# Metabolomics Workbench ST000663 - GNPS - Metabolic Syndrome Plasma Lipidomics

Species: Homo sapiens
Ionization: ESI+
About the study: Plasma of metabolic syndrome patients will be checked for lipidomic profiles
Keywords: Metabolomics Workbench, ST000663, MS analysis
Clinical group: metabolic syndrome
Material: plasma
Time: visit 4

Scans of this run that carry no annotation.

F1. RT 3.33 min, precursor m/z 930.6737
|mz|Rel. Int.|
|:---|:---|
|351.309|87|
|368.219|4|
|539.269|2|
|540.281|3|
|586.381|75|
|603.364|4|
|604.404|7|
|782.430|2|
|870.428|11|
|870.482|6|
|870.524|8|
|872.580|4|
|894.414|1|
|913.626|5|
|930.675|100|

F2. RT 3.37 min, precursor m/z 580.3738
|mz|Rel. Int.|
|:---|:---|
|184.076|67|
|188.940|16|
|195.037|46|
|219.173|39|
|416.006|50|
|460.148|25|
|520.155|27|
|580.371|100|

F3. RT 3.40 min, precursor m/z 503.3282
|mz|Rel. Int.|
|:---|:---|
|59.063|36|
|88.111|4|
|119.082|5|
|292.892|5|
|292.929|2|
|309.208|13|
|309.226|4|
|322.990|4|
|323.227|100|
|327.221|13|
|336.860|2|
|341.236|64|
|352.206|8|
|359.256|2|
|380.883|3|
|382.918|3|
|383.248|56|
|383.270|10|
|401.249|16|
|401.272|1|
|441.877|4|
|443.195|2|
|443.229|3|
|443.269|67|
|443.309|1|
|447.218|4|
|485.369|7|
|486.279|3|
|503.328|95|

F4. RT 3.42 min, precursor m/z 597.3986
|mz|Rel. Int.|
|:---|:---|
|163.112|2|
|203.145|3|
|219.174|100|
|319.221|2|
|372.949|1|
|403.218|1|
|414.955|1|
|537.279|3|
|544.489|3|
|562.489|3|
|580.356|2|
|580.376|2|
|580.495|5|
|597.407|38|

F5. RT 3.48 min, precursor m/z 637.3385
|mz|Rel. Int.|
|:---|:---|
|177.114|2|
|241.068|1|
|297.108|1|
|297.125|2|
|337.019|2|
|353.185|12|
|393.081|2|
|507.174|3|
|525.215|6|
|577.143|3|
|577.180|3|
|581.244|13|
|581.264|2|
|581.287|15|
|635.285|3|
|637.335|100|

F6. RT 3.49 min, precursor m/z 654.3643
|mz|Rel. Int.|
|:---|:---|
|297.124|1|
|353.187|7|
|525.186|4|
|525.213|2|
|581.264|18|
|637.337|100|
|654.355|16|

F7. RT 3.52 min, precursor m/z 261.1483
|mz|Rel. Int.|
|:---|:---|
|98.975|100|
|98.999|6|
|99.979|40|
|116.986|13|
|140.005|41|
|140.967|14|
|141.004|17|
|143.055|4|
|158.990|22|
|158.997|6|
|159.031|4|
|159.998|13|
|160.033|4|
|176.983|4|
|177.042|4|
|201.061|13|
|226.178|4|
|244.117|28|

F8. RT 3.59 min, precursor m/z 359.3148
|mz|Rel. Int.|
|:---|:---|
|81.072|6|
|83.086|2|
|95.084|3|
|136.930|5|
|154.935|12|
|196.950|10|
|214.966|14|
|238.994|4|
|267.267|11|
|341.305|85|
|342.095|100|

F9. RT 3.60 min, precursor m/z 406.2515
|mz|Rel. Int.|
|:---|:---|
|119.086|1|
|119.092|1|
|172.978|1|
|196.114|12|
|207.031|1|
|207.043|1|
|223.068|5|
|225.049|4|
|281.051|3|
|346.011|3|
|365.330|4|
|391.224|12|
|406.253|100|

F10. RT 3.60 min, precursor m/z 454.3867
|mz|Rel. Int.|
|:---|:---|
|81.071|1|
|95.088|1|
|123.115|3|
|125.097|2|
|135.115|3|
|149.021|3|
|171.103|2|
|181.122|2|
|185.118|2|
|209.154|2|
|219.208|3|
|261.217|2|
|279.231|8|
|301.128|1|
|301.148|4|
|401.336|10|
|413.266|100|
|419.329|2|
|419.353|23|
|437.365|10|

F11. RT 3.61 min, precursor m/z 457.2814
|mz|Rel. Int.|
|:---|:---|
|173.041|9|
|190.908|5|
|234.896|4|
|256.953|12|
|285.171|25|
|323.221|94|
|337.223|20|
|341.237|43|
|359.243|9|
|397.258|10|
|397.268|17|
|397.296|89|
|415.257|21|
|415.302|47|
|457.280|100|

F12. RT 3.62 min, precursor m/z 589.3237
|mz|Rel. Int.|
|:---|:---|
|59.063|26|
|273.932|2|
|466.910|10|
|529.323|5|
|589.323|100|

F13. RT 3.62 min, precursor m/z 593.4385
|mz|Rel. Int.|
|:---|:---|
|89.058|4|
|119.088|1|
|133.082|5|
|184.072|6|
|199.131|3|
|277.217|5|
|279.233|17|
|355.790|2|
|489.249|3|
|513.429|2|
|533.187|8|
|533.345|1|
|540.445|3|
|558.463|12|
|576.324|1|
|576.417|2|
|576.463|6|
|584.933|5|
|593.441|100|

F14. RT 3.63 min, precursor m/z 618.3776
|mz|Rel. Int.|
|:---|:---|
|88.080|3|
|88.113|51|
|149.027|2|
|551.154|6|
|618.381|100|

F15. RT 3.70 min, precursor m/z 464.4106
|mz|Rel. Int.|
|:---|:---|
|74.098|5|
|83.049|1|
|95.089|1|
|111.118|1|
|117.074|1|
|119.085|4|
|131.085|2|
|137.095|2|
|147.067|2|
|149.039|1|
|165.091|60|
|179.107|1|
|181.025|10|
|205.121|2|
|207.112|1|
|209.136|3|
|220.124|1|
|222.139|2|
|223.060|2|
|235.145|8|
|237.163|19|
|341.019|8|
|343.022|2|
|359.024|2|
|382.313|1|
|429.087|24|
|429.258|1|
|429.368|32|
|430.865|1|
|431.086|2|
|447.097|5|
|447.120|2|
|447.195|2|
|447.287|100|
|447.352|2|
|464.405|3|

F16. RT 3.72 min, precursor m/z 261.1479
|mz|Rel. Int.|
|:---|:---|
|71.952|15|
|98.976|100|
|99.978|22|
|99.984|3|
|116.987|6|
|140.001|34|
|141.006|45|
|158.009|9|
|158.994|28|
|159.034|9|
|159.047|13|
|160.001|41|
|177.007|23|
|178.006|5|
|201.058|44|

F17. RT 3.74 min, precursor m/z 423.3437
|mz|Rel. Int.|
|:---|:---|
|69.048|3|
|149.017|3|
|149.027|15|
|214.948|6|
|214.987|5|
|256.999|3|
|258.983|11|
|279.168|2|
|365.301|6|
|365.323|37|
|405.329|9|
|405.373|15|
|423.341|100|

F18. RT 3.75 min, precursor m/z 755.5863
|mz|Rel. Int.|
|:---|:---|
|102.127|10|
|103.098|3|
|173.041|11|
|285.164|13|
|285.185|2|
|323.230|4|
|341.228|2|
|341.267|4|
|365.139|9|
|365.325|10|
|370.694|1|
|397.291|90|
|415.300|45|
|457.288|7|
|663.497|9|
|663.528|9|
|681.515|6|
|681.544|6|
|693.245|4|
|695.535|31|
|695.571|8|
|713.394|3|
|753.466|3|
|755.591|100|

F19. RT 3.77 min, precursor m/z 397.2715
|mz|Rel. Int.|
|:---|:---|
|149.021|37|
|150.034|4|
|155.030|36|
|173.042|100|
|216.949|58|
|256.961|34|
|285.169|24|
|323.212|13|
|323.231|29|
|341.248|26|

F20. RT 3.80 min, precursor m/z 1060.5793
|mz|Rel. Int.|
|:---|:---|
|391.280|4|
|391.305|3|
|597.201|7|
|597.230|3|
|653.276|100|
|653.346|1|
|655.120|2|
|670.309|23|
|1060.569|11|
|1060.592|11|

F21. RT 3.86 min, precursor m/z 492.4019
|mz|Rel. Int.|
|:---|:---|
|60.084|2|
|102.128|100|
|251.046|10|
|269.152|3|
|307.111|14|
|363.170|36|
|395.358|2|
|411.097|2|
|419.241|15|
|475.295|28|
|492.405|31|

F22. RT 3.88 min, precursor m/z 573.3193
|mz|Rel. Int.|
|:---|:---|
|119.083|9|
|121.099|2|
|133.068|4|
|133.102|8|
|161.132|46|
|175.112|5|
|182.189|1|
|183.191|2|
|263.127|11|
|295.219|3|
|387.319|1|
|397.202|4|
|401.200|3|
|408.906|2|
|408.941|1|
|411.184|3|
|415.263|4|
|439.240|8|
|453.176|7|
|469.083|1|
|537.435|4|
|573.321|100|

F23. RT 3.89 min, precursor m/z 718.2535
|mz|Rel. Int.|
|:---|:---|
|146.971|2|
|184.071|1|
|377.040|4|
|433.098|4|
|589.111|9|
|645.143|5|
|645.165|15|
|657.922|2|
|701.224|100|
|718.254|19|

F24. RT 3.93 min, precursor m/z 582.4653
|mz|Rel. Int.|
|:---|:---|
|88.078|1|
|88.114|7|
|119.091|1|
|149.025|1|
|186.071|2|
|302.217|2|
|332.027|2|
|391.292|3|
|403.279|2|
|405.371|2|
|406.371|4|
|415.243|1|
|476.033|3|
|502.351|3|
|522.211|4|
|544.664|1|
|546.506|3|
|547.459|1|
|564.394|5|
|565.384|10|
|565.400|2|
|582.459|100|

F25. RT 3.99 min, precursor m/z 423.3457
|mz|Rel. Int.|
|:---|:---|
|57.076|2|
|125.059|37|
|127.112|8|
|149.023|24|
|172.942|12|
|179.109|3|
|184.077|10|
|214.948|27|
|214.993|16|
|233.004|6|
|257.047|16|
|275.011|12|
|302.962|13|
|303.006|4|
|405.343|24|
|405.366|10|
|423.344|100|

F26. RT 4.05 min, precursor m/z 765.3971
|mz|Rel. Int.|
|:---|:---|
|294.091|3|
|322.126|2|
|340.141|1|
|353.189|1|
|378.182|4|
|486.142|3|
|542.207|30|
|748.371|100|
|765.397|15|

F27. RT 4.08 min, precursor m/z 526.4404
|mz|Rel. Int.|
|:---|:---|
|88.113|27|
|89.061|3|
|89.069|3|
|133.086|14|
|133.102|2|
|136.061|11|
|177.111|6|
|223.058|2|
|227.225|2|
|327.201|45|
|364.047|4|
|375.254|1|
|413.252|5|
|415.037|3|
|491.369|2|
|491.457|2|
|509.374|8|
|509.413|8|
|526.435|100|

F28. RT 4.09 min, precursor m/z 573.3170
|mz|Rel. Int.|
|:---|:---|
|119.087|14|
|121.099|1|
|129.054|1|
|133.064|3|
|133.100|10|
|135.084|2|
|161.133|41|
|175.108|2|
|261.117|3|
|263.122|7|
|263.136|1|
|295.216|2|
|302.892|2|
|307.114|2|
|348.900|1|
|349.160|1|
|397.205|2|
|408.905|9|
|411.178|7|
|413.265|2|
|415.276|4|
|415.296|2|
|436.435|5|
|439.253|2|
|513.077|3|
|538.453|3|
|556.338|4|
|573.322|100|

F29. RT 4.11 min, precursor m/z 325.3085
|mz|Rel. Int.|
|:---|:---|
|55.056|4|
|71.089|10|
|100.113|39|
|110.096|3|
|123.115|3|
|163.148|4|
|180.175|36|
|204.981|17|
|208.170|100|
|226.182|62|
|263.123|15|
|265.003|39|
|265.055|10|
|308.165|18|
|308.259|85|

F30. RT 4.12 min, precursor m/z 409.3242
|mz|Rel. Int.|
|:---|:---|
|57.073|2|
|71.087|3|
|72.091|1|
|113.133|4|
|114.135|2|
|122.031|1|
|149.023|100|
|150.026|47|
|167.034|13|
|168.037|9|
|261.144|2|
|262.149|3|
|279.159|5|
|280.162|7|
|349.055|1|
|392.286|52|
|409.324|5|

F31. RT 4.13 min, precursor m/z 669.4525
|mz|Rel. Int.|
|:---|:---|
|59.062|1|
|119.085|7|
|120.091|2|
|131.085|1|
|133.068|1|
|135.079|1|
|163.111|2|
|184.084|1|
|201.054|1|
|203.142|5|
|219.175|100|
|237.160|14|
|238.167|9|
|279.093|17|
|280.125|1|
|413.183|3|
|413.201|1|
|414.199|8|
|415.201|2|
|416.215|14|
|540.317|2|
|596.360|25|
|596.394|5|
|651.254|3|
|652.362|18|
|652.418|4|

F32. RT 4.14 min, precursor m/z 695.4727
|mz|Rel. Int.|
|:---|:---|
|219.176|48|
|253.250|2|
|413.287|4|
|566.840|8|
|579.539|13|
|580.540|100|
|597.394|3|
|597.429|16|
|599.407|8|
|635.109|8|
|651.200|3|
|678.421|11|
|678.445|36|
|695.481|44|

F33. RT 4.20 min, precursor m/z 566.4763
|mz|Rel. Int.|
|:---|:---|
|88.113|10|
|119.085|2|
|121.103|2|
|135.118|2|
|147.115|4|
|149.025|3|
|161.132|5|
|165.165|2|
|175.143|1|
|201.159|2|
|219.170|3|
|219.207|1|
|257.229|1|
|286.242|1|
|287.270|3|
|295.129|1|
|295.228|1|
|361.260|1|
|362.258|1|
|369.350|100|
|391.283|2|
|477.330|2|
|531.405|3|
|548.382|7|
|549.273|1|
|549.447|3|
|566.476|25|

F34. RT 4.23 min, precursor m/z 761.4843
|mz|Rel. Int.|
|:---|:---|
|179.106|4|
|184.072|12|
|203.139|2|
|219.174|100|
|220.076|2|
|220.174|2|
|221.077|2|
|282.045|2|
|282.057|2|
|356.066|2|
|369.211|1|
|371.231|8|
|506.118|1|
|632.327|4|
|655.391|3|
|655.416|4|
|657.219|2|
|657.397|3|
|688.407|2|
|699.393|5|
|701.191|1|
|701.291|5|
|701.403|6|
|725.335|3|
|743.477|3|
|743.543|3|
|744.449|13|
|744.480|6|
|744.534|2|
|759.144|5|
|761.479|96|

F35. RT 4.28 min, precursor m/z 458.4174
|mz|Rel. Int.|
|:---|:---|
|88.079|8|
|88.113|100|
|89.059|4|
|155.028|11|
|156.037|8|
|173.044|28|
|174.045|9|
|286.170|23|
|398.286|24|
|398.297|75|
|415.313|5|

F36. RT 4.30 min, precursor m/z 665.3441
|mz|Rel. Int.|
|:---|:---|
|111.044|1|
|115.113|1|
|119.085|22|
|119.096|3|
|131.085|2|
|133.063|19|
|235.154|2|
|237.164|40|
|275.157|3|
|279.125|10|
|307.107|4|
|307.125|7|
|411.180|12|
|429.175|5|
|441.174|5|
|441.188|1|
|531.261|4|
|545.251|12|
|665.338|100|

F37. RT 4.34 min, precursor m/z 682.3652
|mz|Rel. Int.|
|:---|:---|
|119.087|17|
|133.065|19|
|184.072|3|
|195.119|2|
|235.151|4|
|237.163|19|
|243.099|1|
|251.145|3|
|261.112|2|
|279.126|4|
|295.112|2|
|307.122|14|
|395.174|4|
|411.180|15|
|411.907|1|
|416.009|1|
|429.181|4|
|429.198|5|
|441.193|20|
|531.271|14|
|531.300|1|
|545.225|1|
|545.258|21|
|665.347|100|
|665.401|1|
|682.363|12|

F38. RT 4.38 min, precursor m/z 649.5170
|mz|Rel. Int.|
|:---|:---|
|88.114|1|
|124.999|2|
|184.073|36|
|185.077|13|
|186.078|6|
|203.082|1|
|237.163|1|
|259.287|1|
|299.141|2|
|485.300|1|
|501.068|1|
|509.300|1|
|562.380|1|
|562.405|1|
|571.162|1|
|589.153|1|
|589.446|1|
|613.390|1|
|613.431|1|
|631.494|1|
|632.460|1|
|647.455|1|
|649.514|100|

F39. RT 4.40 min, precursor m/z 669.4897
|mz|Rel. Int.|
|:---|:---|
|59.065|1|
|86.098|2|
|119.087|1|
|133.065|1|
|146.983|1|
|165.090|1|
|237.162|2|
|238.167|1|
|279.062|1|
|279.093|15|
|279.157|1|
|279.184|2|
|368.346|1|
|370.356|1|
|413.259|2|
|414.210|1|
|415.203|1|
|446.433|1|
|464.460|1|
|486.426|23|
|547.150|1|
|549.024|1|
|549.255|1|
|607.033|1|
|609.200|1|
|609.281|1|
|609.415|2|
|609.433|1|
|609.454|1|
|610.418|29|
|627.354|1|
|633.416|3|
|652.362|1|
|667.335|1|
|667.375|1|
|669.489|100|

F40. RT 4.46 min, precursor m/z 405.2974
|mz|Rel. Int.|
|:---|:---|
|57.072|11|
|71.087|14|
|113.131|14|
|149.024|100|
|152.910|7|
|167.032|10|
|182.985|13|
|194.923|14|
|208.034|4|
|212.935|27|
|214.947|8|
|214.993|6|
|238.911|4|
|238.923|12|
|240.889|20|
|241.028|14|
|256.922|34|
|257.038|9|
|259.041|7|
|261.135|14|
|275.043|14|
|275.159|4|
|275.173|14|
|277.023|9|
|282.903|12|
|284.937|7|
|302.939|5|
|336.276|8|
|343.074|5|
|345.084|13|
|345.214|11|
|347.314|11|
|363.027|11|
|363.084|11|
|370.234|5|
|370.269|8|
